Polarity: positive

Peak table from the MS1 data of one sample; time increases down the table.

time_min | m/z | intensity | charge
4.70 | 102.093 | 6.2e0 | -
4.72 | 448.104 | 3.3e1 | -
4.72 | 145.933 | 1.1e1 | -
4.73 | 129.130 | 5.1e0 | -
4.74 | 831.231 | 4.6e1 | -
4.74 | 340.079 | 3.2e1 | -
4.74 | 177.063 | 1.3e1 | -
4.75 | 626.194 | 1.6e1 | -
4.75 | 155.016 | 1.1e1 | -
4.75 | 699.748 | 3.0e0 | -
4.76 | 578.163 | 2.3e1 | -
4.76 | 565.152 | 1.3e1 | -
4.76 | 102.096 | 1.0e1 | -
4.76 | 159.965 | 9.1e0 | -
4.76 | 149.025 | 3.0e0 | -
4.77 | 753.179 | 4.1e0 | -
4.78 | 128.953 | 4.6e1 | -
4.78 | 787.212 | 3.7e1 | -
4.78 | 258.894 | 7.1e0 | -
4.80 | 186.957 | 4.0e1 | -
4.80 | 110.019 | 1.5e1 | -
4.80 | 100.509 | 1.1e1 | -
4.81 | 159.969 | 1.0e1 | -
4.82 | 147.048 | 4.3e1 | -
4.82 | 690.208 | 5.1e0 | -
4.83 | 394.214 | 9.1e0 | -
4.84 | 175.145 | 1.1e1 | -
4.85 | 833.207 | 3.0e1 | -
4.85 | 828.178 | 2.8e1 | -
4.85 | 813.187 | 2.6e1 | -
4.85 | 815.219 | 2.6e1 | -
4.85 | 1657.355 | 1.2e1 | -
4.85 | 818.204 | 8.9e0 | -
4.85 | 757.206 | 4.6e1 | -
4.85 | 195.067 | 3.0e1 | -
4.86 | 800.197 | 3.4e1 | -
4.86 | 1597.316 | 2.0e1 | -
4.87 | 1594.342 | 4.4e1 | 1
4.87 | 793.196 | 4.2e1 | -
4.87 | 798.163 | 4.2e1 | -
